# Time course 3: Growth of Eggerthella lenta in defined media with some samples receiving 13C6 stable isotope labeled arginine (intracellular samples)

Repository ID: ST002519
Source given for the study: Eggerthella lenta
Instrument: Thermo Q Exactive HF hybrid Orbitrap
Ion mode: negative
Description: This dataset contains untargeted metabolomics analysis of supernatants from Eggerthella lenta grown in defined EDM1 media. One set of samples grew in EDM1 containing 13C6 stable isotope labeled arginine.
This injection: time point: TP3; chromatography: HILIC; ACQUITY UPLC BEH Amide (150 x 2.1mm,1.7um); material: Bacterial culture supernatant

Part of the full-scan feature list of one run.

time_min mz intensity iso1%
1.04 307.8563 5.9e4 -
1.04 174.9562 4.9e4 -
1.04 185.9474 4.7e4 -
1.04 100.9535 4.6e4 -
1.04 334.8641 4.5e4 -
1.04 297.2437 4.2e4 -
1.04 123.9020 4.1e4 -
1.04 340.8545 3.9e4 -
1.04 320.8645 3.9e4 -
1.04 172.9581 3.9e4 -
1.04 335.8623 3.0e4 -
1.04 222.9139 1.6e4 -
1.05 271.2282 2.0e5 -
1.05 229.9374 1.8e5 -
1.05 321.2107 1.2e5 -
1.05 168.9895 1.0e5 -
1.05 239.9038 8.0e4 -
1.05 439.1098 7.4e4 -
1.05 188.9415 6.7e4 -
1.05 212.9795 6.7e4 -
1.05 283.1918 6.6e4 -
1.05 199.1341 6.4e4 -
1.05 197.8900 6.0e4 -
1.05 313.2386 6.0e4 -
1.05 297.1711 5.9e4 -
1.05 90.9875 5.0e4 -
1.05 117.0558 4.7e4 -
1.05 258.0809 4.3e4 -
1.05 210.0775 4.0e4 -
1.05 138.8602 4.0e4 -
1.05 360.8813 3.3e4 -
1.05 118.0299 2.9e4 -
1.05 73.2966 2.5e4 -
1.05 84.9908 2.3e4 -
1.07 127.0401 1.4e5 -
1.07 268.1347 9.9e4 -
1.07 241.1085 8.7e4 -
1.07 412.3073 7.8e4 -
1.07 209.1548 7.1e4 -
1.07 298.9433 5.7e4 -
1.07 167.9859 5.7e4 -
1.07 96.9601 5.0e4 -
1.07 255.1604 4.1e4 -
1.07 366.8580 4.0e4 -
1.07 128.0718 3.4e4 -
1.07 285.2438 2.6e4 -
1.07 221.9030 2.5e4 -
1.07 93.0080 2.2e4 -
1.07 155.0463 1.9e4 -
1.07 114.0197 1.8e4 -
1.07 213.9171 1.7e4 -
1.08 372.1668 2.0e5 -
1.08 193.0871 1.4e5 -
1.08 241.1449 7.3e4 -
1.08 185.0821 6.0e4 -
1.08 141.8680 5.9e4 -
1.08 191.8553 5.7e4 -
1.08 170.8842 3.5e4 -
1.08 99.0453 3.4e4 -
1.08 122.8941 3.3e4 -
1.08 185.1184 3.0e4 -
1.08 231.9962 2.9e4 -
1.08 215.8806 2.9e4 -
1.08 480.1133 2.9e4 -
1.08 213.8835 2.4e4 -
1.08 339.8387 2.3e4 -
1.08 257.2126 2.3e4 -
1.08 265.8512 2.0e4 -
1.08 267.8484 1.7e4 -
1.08 153.9001 1.6e4 -
1.08 110.0248 1.6e4 -
1.09 227.0716 1.8e5 -
1.09 169.0507 1.3e5 -
1.09 559.3336 3.9e4 -
1.10 407.1693 2.1e5 -
1.10 211.0977 5.8e4 -
1.10 285.2072 5.6e4 -
1.10 227.1292 4.7e4 -
1.10 155.0715 3.1e4 -
1.10 214.0808 2.2e4 -
1.11 182.8746 1.8e5 -
1.11 96.9697 1.7e5 -
1.11 411.0787 1.6e5 -
1.11 353.2006 1.5e5 -
1.11 159.8696 1.5e5 -
1.11 452.0822 1.5e5 -
1.11 423.1643 1.4e5 -
1.11 212.8834 1.1e5 -
1.11 453.2591 9.6e4 -
1.11 121.9131 9.4e4 -
1.11 229.1447 9.2e4 -
1.11 397.2267 8.3e4 -
1.11 79.9577 7.4e4 -
1.11 307.1586 6.6e4 -
1.11 381.2321 6.6e4 -
1.11 333.1359 6.3e4 -
1.11 337.2061 5.9e4 -
1.11 257.1763 5.0e4 -
1.11 108.9357 4.6e4 -
1.11 365.0735 3.9e4 -
